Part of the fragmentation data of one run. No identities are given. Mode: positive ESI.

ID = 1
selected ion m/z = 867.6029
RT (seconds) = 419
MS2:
"177.1122","0.007"
"184.0747","0.006"
"283.2626","0.007"
"562.3311","0.005"
"863.5666","0.042"
"863.6436","0.016"
"864.0916","0.005"
"864.5779","0.027"
"864.6516","0.009"
"865.5117","0.007"
"865.5947","0.017"
"865.6638","0.006"
"867.6019","1.000"

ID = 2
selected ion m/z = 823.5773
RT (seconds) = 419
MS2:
"89.0602","0.005"
"177.1168","0.006"
"184.0831","0.006"
"283.2617","0.017"
"307.2668","0.006"
"309.2836","0.009"
"819.4713","0.006"
"819.5391","0.027"
"819.6121","0.019"
"820.5305","0.013"
"820.6171","0.010"
"821.4880","0.010"
"821.5599","0.014"
"823.5758","1.000"

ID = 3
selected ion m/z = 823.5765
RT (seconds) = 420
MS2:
"184.0684","0.006"
"819.5377","0.030"
"819.6174","0.016"
"820.5505","0.024"
"821.4433","0.005"
"821.5494","0.017"
"823.5750","1.000"

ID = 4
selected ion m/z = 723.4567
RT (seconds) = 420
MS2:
"283.2635","0.094"
"284.2671","0.020"
"721.5068","1.000"
"723.4539","0.169"

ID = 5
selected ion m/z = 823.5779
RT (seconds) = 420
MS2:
"133.0856","0.010"
"819.5421","0.027"
"819.6232","0.015"
"820.4234","0.005"
"820.5432","0.028"
"820.6183","0.010"
"821.5564","0.019"
"823.5746","1.000"

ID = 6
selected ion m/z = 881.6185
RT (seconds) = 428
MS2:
"89.0608","0.007"
"133.0874","0.008"
"169.1033","0.007"
"237.1559","0.007"
"283.2629","0.006"
"309.2788","0.029"
"312.3003","0.011"
"313.2726","0.006"
"369.3028","0.009"
"413.3203","0.010"
"507.3988","0.006"
"624.4969","0.006"
"744.9628","0.007"
"819.5286","0.010"
"823.5725","0.009"
"823.6070","0.009"
"841.5554","0.006"
"877.0541","0.008"
"877.4351","0.007"
"877.5414","0.067"
"877.6694","0.018"
"877.9938","0.006"
"878.0405","0.016"
"878.5501","0.055"
"878.6801","0.007"
"879.0191","0.010"
"879.5673","0.051"
"881.6194","1.000"

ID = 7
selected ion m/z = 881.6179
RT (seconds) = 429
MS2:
"87.0434","0.006"
"215.1320","0.006"
"283.2620","0.010"
"284.2645","0.007"
"309.2816","0.029"
"311.2751","0.007"
"369.3057","0.006"
"398.3145","0.006"
"443.3220","0.006"
"448.3708","0.006"
"467.3803","0.006"
"502.2656","0.006"
"507.4064","0.007"
"623.4970","0.013"
"675.4581","0.007"
"820.5428","0.016"
"824.5724","0.006"
"877.5529","0.032"
"877.6709","0.011"
"878.0211","0.010"
"878.2841","0.005"
"878.4025","0.006"
"878.5023","0.009"
"878.5580","0.035"
"879.0583","0.006"
"879.5648","0.022"
"880.0181","0.007"
"881.6165","1.000"

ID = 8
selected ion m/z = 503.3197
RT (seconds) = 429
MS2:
"85.1009","0.021"
"89.0580","0.084"
"95.0839","0.031"
"98.9836","0.022"
"113.1374","0.037"
"117.0905","0.027"
"133.0843","0.036"
"177.1129","0.063"
"183.2118","0.033"
"201.1122","0.026"
"210.1208","0.035"
"283.2636","0.242"
"284.2603","0.038"
"329.3026","0.026"
"427.3060","0.025"
"436.2649","0.022"
"500.3150","0.040"
"501.3024","0.056"
"501.3770","1.000"
"503.3211","0.647"

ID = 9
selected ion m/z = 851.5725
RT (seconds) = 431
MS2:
"89.0605","0.009"
"177.1106","0.011"
"283.2636","0.019"
"284.2654","0.020"
"293.1947","0.006"
"309.2799","0.006"
"311.2953","0.018"
"377.2197","0.006"
"595.3237","0.013"
"847.5375","0.122"
"847.6134","0.008"
"848.5400","0.113"
"849.0473","0.013"
"849.5447","0.051"
"851.5718","1.000"

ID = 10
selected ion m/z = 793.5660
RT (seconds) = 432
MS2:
"85.0637","0.007"
"89.0596","0.012"
"163.1088","0.007"
"184.0712","0.008"
"199.1349","0.007"
"215.1281","0.007"
"220.1114","0.007"
"283.2637","0.028"
"291.1987","0.007"
"293.2075","0.010"
"297.2780","0.012"
"309.2755","0.007"
"311.2976","0.010"
"447.2935","0.011"
"539.4088","0.006"
"710.8893","0.007"
"758.4464","0.006"
"775.4977","0.010"
"789.4776","0.019"
"789.5265","0.030"
"789.6246","0.013"
"789.9768","0.017"
"790.5029","0.026"
"790.6144","0.009"
"791.4999","0.030"
"791.5496","0.035"
"791.9857","0.007"
"793.5630","1.000"

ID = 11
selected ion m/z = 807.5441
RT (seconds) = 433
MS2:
"184.0738","0.023"
"215.1293","0.005"
"283.2639","0.012"
"284.2710","0.012"
"311.2959","0.010"
"551.3063","0.010"
"803.5143","0.053"
"803.6135","0.012"
"804.5157","0.048"
"804.6136","0.007"
"805.0125","0.006"
"805.5209","0.025"
"807.5456","1.000"

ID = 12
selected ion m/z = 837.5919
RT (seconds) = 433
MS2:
"98.9819","0.006"
"133.0873","0.007"
"177.1032","0.005"
"184.0754","0.009"
"191.1792","0.006"
"196.0994","0.006"
"201.1236","0.006"
"227.1252","0.006"
"227.1802","0.005"
"239.1578","0.006"
"245.1419","0.005"
"257.1371","0.006"
"283.2540","0.006"
"309.2778","0.013"
"311.2903","0.021"
"567.8611","0.005"
"651.5306","0.013"
"833.4680","0.009"
"833.5186","0.027"
"833.6401","0.019"
"834.0279","0.012"
"834.5148","0.015"
"834.6537","0.009"
"835.5220","0.028"
"835.6385","0.006"
"835.8531","0.006"
"837.5910","1.000"

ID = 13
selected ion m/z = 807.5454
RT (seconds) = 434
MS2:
"184.0717","0.018"
"283.2644","0.014"
"284.2672","0.014"
"311.2923","0.006"
"551.3054","0.012"
"803.5209","0.017"
"803.5865","0.012"
"804.5150","0.023"
"805.0173","0.013"
"805.5214","0.014"
"805.5607","0.014"
"807.5446","1.000"

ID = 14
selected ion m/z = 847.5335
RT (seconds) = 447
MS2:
"117.0895","0.010"
"125.0959","0.012"
"133.0858","0.048"
"175.0881","0.009"
"177.1076","0.026"
"221.1420","0.010"
"265.1594","0.010"
"309.1958","0.010"
"309.2727","0.009"
"311.2957","0.345"
"312.2984","0.091"
"313.3088","0.013"
"354.2953","0.011"
"355.3197","0.010"
"377.2110","0.018"
"443.3755","0.010"
"585.4069","0.010"
"595.3461","0.010"
"836.5499","0.011"
"837.5458","0.010"
"843.5471","0.013"
"844.5015","0.013"
"844.5746","0.017"
"844.9734","0.010"
"845.0538","0.220"
"845.5523","0.167"
"845.7247","0.011"
"847.5321","1.000"

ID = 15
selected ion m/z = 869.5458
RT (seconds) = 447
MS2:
"89.0583","0.027"
"112.0540","0.010"
"117.0879","0.014"
"121.1000","0.016"
"133.0885","0.031"
"144.0776","0.012"
"177.1153","0.017"
"199.1262","0.015"
"303.1383","0.009"
"309.2863","0.014"
"311.2944","0.330"
"312.2999","0.092"
"323.2667","0.010"
"355.3203","0.009"
"377.2152","0.012"
"421.2340","0.011"
"469.2507","0.012"
"779.9091","0.010"
"836.5455","0.018"
"837.0389","0.017"
"865.0397","0.009"
"865.5891","0.141"
"866.5861","0.113"
"867.0659","0.133"
"867.5729","0.177"
"869.5447","1.000"

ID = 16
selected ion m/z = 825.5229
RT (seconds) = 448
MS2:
"89.0579","0.042"
"117.0921","0.011"
"133.0848","0.036"
"144.0770","0.015"
"177.1142","0.030"
"184.0731","0.017"
"199.1257","0.013"
"221.1398","0.023"
"265.1689","0.016"
"266.1641","0.013"
"283.2564","0.011"
"309.2825","0.010"
"311.2939","0.392"
"312.3005","0.075"
"313.2949","0.012"
"329.3071","0.013"
"353.2165","0.009"
"365.2523","0.010"
"377.2096","0.019"
"443.3718","0.016"
"569.4202","0.010"
"792.5179","0.012"
"814.5149","0.011"
"821.5644","0.106"
"822.5543","0.085"
"823.0408","0.171"
"823.5400","0.209"
"825.5193","1.000"

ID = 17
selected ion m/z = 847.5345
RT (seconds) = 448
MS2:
"85.1015","0.012"
"89.0605","0.031"
"99.0800","0.009"
"133.0847","0.053"
"134.0880","0.008"
"155.0982","0.012"
"177.1176","0.014"
"205.1552","0.009"
"221.1380","0.025"
"232.1299","0.009"
"233.1401","0.008"
"265.1706","0.013"
"309.2772","0.018"
"311.1080","0.008"
"311.2949","0.365"
"312.2985","0.084"
"411.3134","0.008"
"785.5965","0.009"
"814.5240","0.020"
"815.0278","0.016"
"815.5273","0.015"
"837.5452","0.012"
"843.5681","0.017"
"844.5245","0.021"
"845.0498","0.148"
"845.4479","0.008"
"845.5533","0.139"
"847.5309","1.000"

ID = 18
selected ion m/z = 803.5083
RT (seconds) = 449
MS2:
"89.0586","0.027"
"124.0829","0.014"
"133.0842","0.043"
"134.0917","0.012"
"135.1202","0.008"
"144.0777","0.010"
"177.1116","0.027"
"184.0725","0.034"
"210.1140","0.008"
"221.1417","0.019"
"243.1479","0.013"
"265.1629","0.009"
"310.2037","0.008"
"311.2949","0.314"
"312.3008","0.065"
"313.3020","0.013"
"353.2173","0.009"
"397.2409","0.008"
"422.2470","0.008"
"573.3393","0.012"
"745.4980","0.010"
"749.5349","0.008"
"799.5683","0.019"
"800.4993","0.010"
"800.5366","0.009"
"801.0269","0.105"
"801.5325","0.151"
"803.5057","1.000"

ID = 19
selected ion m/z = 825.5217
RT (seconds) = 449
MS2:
"87.0448","0.017"
"89.0565","0.032"
"133.0832","0.053"
"144.0817","0.017"
"155.1002","0.014"
"177.1113","0.029"
"199.1259","0.011"
"215.1240","0.009"
"221.1386","0.019"
"222.1451","0.012"
"227.1239","0.012"
"243.1540","0.014"
"283.1704","0.010"
"287.1741","0.012"
"311.2953","0.331"
"312.2988","0.097"
"313.3017","0.015"
"684.3792","0.011"
"793.0139","0.017"
"793.5045","0.017"
"811.9792","0.010"
"815.0242","0.023"
"821.5721","0.118"
"822.5852","0.082"
"823.0381","0.155"
"823.4531","0.016"
"823.5432","0.200"
"825.5177","1.000"

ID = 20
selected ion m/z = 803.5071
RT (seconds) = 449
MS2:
"89.0591","0.045"
"133.0853","0.018"
"171.1398","0.008"
"177.1106","0.016"
"178.1149","0.012"
"184.0745","0.033"
"188.1011","0.009"
"221.1400","0.019"
"222.1415","0.008"
"243.1500","0.008"
"283.2667","0.012"
"309.1867","0.021"
"309.2732","0.008"
"311.2954","0.362"
"312.2975","0.079"
"313.3000","0.012"
"375.2028","0.008"
"377.2147","0.009"
"661.3779","0.009"
"771.0051","0.017"
"771.4398","0.008"
"799.5099","0.011"
"799.5757","0.015"
"799.9813","0.010"
"800.4980","0.022"
"801.0303","0.138"
"801.5272","0.159"
"803.5060","1.000"

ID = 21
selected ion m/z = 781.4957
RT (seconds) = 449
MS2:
"89.0590","0.047"
"102.0709","0.008"
"133.0853","0.034"
"155.0996","0.009"
"175.0965","0.012"
"177.1116","0.044"
"184.0798","0.010"
"199.1276","0.009"
"221.1407","0.028"
"243.1525","0.014"
"265.1625","0.010"
"283.2613","0.011"
"309.2754","0.016"
"311.2950","0.380"
"312.2976","0.099"
"313.2985","0.017"
"329.2998","0.011"
"333.1837","0.009"
"544.3209","0.009"
"770.5037","0.012"
"771.0191","0.009"
"777.5322","0.075"
"777.5739","0.048"
"777.9711","0.013"
"778.5377","0.085"
"779.0140","0.166"
"779.5237","0.156"
"781.4918","1.000"

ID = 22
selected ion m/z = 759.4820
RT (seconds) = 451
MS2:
"89.0611","0.020"
"133.0870","0.035"
"144.0799","0.013"
"177.1114","0.021"
"199.1250","0.028"
"219.1220","0.009"
"221.1397","0.021"
"243.1508","0.017"
"265.1667","0.016"
"283.2662","0.008"
"309.1871","0.009"
"311.2949","0.318"
"312.2982","0.075"
"313.3042","0.012"
"331.2015","0.008"
"409.2879","0.008"
"413.2607","0.008"
"421.2414","0.008"
"748.4886","0.016"
"748.9874","0.023"
"756.4891","0.014"
"757.0001","0.141"
"757.5027","0.111"
"759.4783","1.000"

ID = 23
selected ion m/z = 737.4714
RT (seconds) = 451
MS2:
"89.0583","0.029"
"95.0485","0.011"
"131.0714","0.008"
"133.0861","0.048"
"144.0781","0.008"
"177.1154","0.031"
"221.1381","0.029"
"243.1545","0.014"
"283.2655","0.008"
"309.1872","0.013"
"309.2841","0.010"
"311.2947","0.344"
"312.3021","0.079"
"313.3015","0.014"
"485.3116","0.013"
"507.2752","0.009"
"529.3247","0.008"
"611.3364","0.008"
"726.4779","0.023"
"726.9828","0.018"
"727.4689","0.009"
"733.5245","0.060"
"733.9614","0.022"
"734.4623","0.025"
"734.5281","0.051"
"734.9863","0.116"
"735.4908","0.106"
"737.4669","1.000"

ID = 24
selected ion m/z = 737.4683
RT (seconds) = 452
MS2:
"87.0444","0.010"
"89.0601","0.020"
"117.0929","0.008"
"133.0846","0.035"
"134.0865","0.008"
"165.0895","0.007"
"166.0867","0.007"
"168.1096","0.007"
"175.0955","0.009"
"177.1122","0.021"
"221.1420","0.015"
"277.1868","0.008"
"283.2668","0.010"
"309.1971","0.007"
"309.2820","0.011"
"311.2943","0.292"
"312.2994","0.075"
"313.2975","0.013"
"483.3712","0.009"
"726.4708","0.016"
"726.9638","0.013"
"733.5120","0.048"
"734.2953","0.007"
"734.4586","0.029"
"734.5084","0.072"
"734.9861","0.159"
"735.4893","0.126"
"737.4661","1.000"

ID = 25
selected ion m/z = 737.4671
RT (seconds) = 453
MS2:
"87.0449","0.008"
"89.0600","0.039"
"109.1001","0.009"
"133.0850","0.032"
"146.0901","0.009"
"164.1058","0.009"
"177.1107","0.029"
"219.1184","0.012"
"221.1396","0.026"
"269.1359","0.010"
"283.2621","0.013"
"309.2808","0.013"
"311.2960","0.302"
"312.2978","0.069"
"313.3055","0.014"
"387.2765","0.011"
"595.3286","0.009"
"704.9552","0.012"
"726.4683","0.009"
"726.9798","0.025"
"733.5101","0.103"
"734.5103","0.114"
"734.9874","0.126"
"735.4953","0.141"
"737.4662","1.000"

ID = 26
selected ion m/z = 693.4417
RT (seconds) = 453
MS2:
"87.0441","0.007"
"89.0596","0.022"
"133.0846","0.030"
"155.0984","0.008"
"177.1117","0.038"
"188.1014","0.007"
"199.1266","0.016"
"221.1388","0.023"
"254.1433","0.008"
"265.1614","0.006"
"309.2780","0.021"
"311.2950","0.289"
"312.2975","0.069"
"313.2995","0.007"
"315.2865","0.007"
"343.2457","0.008"
"377.2103","0.007"
"682.4482","0.018"
"682.9504","0.015"
"683.4503","0.014"
"689.4785","0.036"
"689.5254","0.018"
"689.9399","0.009"
"690.4386","0.027"
"690.4884","0.085"
"690.9619","0.129"
"691.4675","0.125"
"693.4421","1.000"

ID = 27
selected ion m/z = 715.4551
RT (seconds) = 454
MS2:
"89.0596","0.020"
"102.0695","0.010"
"133.0864","0.013"
"166.0899","0.008"
"177.1134","0.012"
"199.1315","0.013"
"221.1372","0.036"
"243.1516","0.007"
"265.1683","0.007"
"271.2667","0.007"
"297.2869","0.007"
"309.2767","0.013"
"311.2944","0.256"
"312.2974","0.057"
"365.7601","0.008"
"369.2154","0.007"
"483.3403","0.007"
"682.9519","0.008"
"704.4717","0.021"
"705.4636","0.017"
"711.9326","0.007"
"712.4337","0.017"
"712.4781","0.010"
"712.9778","0.094"
"713.4787","0.105"
"715.4534","1.000"

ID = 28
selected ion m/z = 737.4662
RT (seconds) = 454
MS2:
"87.0447","0.010"
"89.0602","0.020"
"133.0844","0.053"
"177.1120","0.027"
"221.1374","0.018"
"232.1266","0.009"
"254.1530","0.010"
"276.1582","0.015"
"309.2745","0.024"
"310.2833","0.015"
"311.2941","0.255"
"312.2970","0.064"
"313.3000","0.018"
"409.2813","0.010"
"443.3709","0.011"
"449.2417","0.016"
"463.2486","0.010"
"704.4543","0.012"
"704.5005","0.010"
"704.9717","0.010"
"705.9506","0.011"
"725.4982","0.009"
"726.9735","0.009"
"733.5090","0.183"
"734.5117","0.173"
"734.9882","0.222"
"735.5006","0.159"
"737.4659","1.000"

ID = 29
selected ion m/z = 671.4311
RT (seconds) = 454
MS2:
"89.0588","0.041"
"133.0854","0.037"
"134.0903","0.010"
"177.1100","0.017"
"199.1293","0.019"
"221.1363","0.028"
"232.1273","0.009"
"243.1579","0.018"
"265.1680","0.013"
"267.2654","0.011"
"297.2765","0.010"
"309.1875","0.010"
"310.1902","0.008"
"311.2957","0.359"
"312.3002","0.093"
"333.1823","0.011"
"443.3394","0.010"
"660.4355","0.023"
"667.9098","0.014"
"668.4216","0.020"
"668.9017","0.012"
"668.9519","0.055"
"669.4428","0.075"
"669.9067","0.013"
"671.4263","1.000"

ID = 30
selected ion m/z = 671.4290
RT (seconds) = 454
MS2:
"87.0427","0.008"
"89.0591","0.024"
"133.0868","0.033"
"155.0995","0.006"
"161.1154","0.007"
"166.0914","0.009"
"175.1290","0.007"
"177.1110","0.020"
"188.1001","0.007"
"199.1244","0.015"
"210.1138","0.013"
"221.1409","0.009"
"243.1509","0.007"
"265.1655","0.010"
"283.1789","0.006"
"283.2635","0.011"
"309.2906","0.011"
"311.2952","0.263"
"312.2983","0.067"
"313.2993","0.014"
"343.7458","0.008"
"660.4391","0.015"
"660.9379","0.012"
"667.9196","0.014"
"668.4173","0.023"
"668.9475","0.109"
"669.4493","0.104"
"671.4268","1.000"
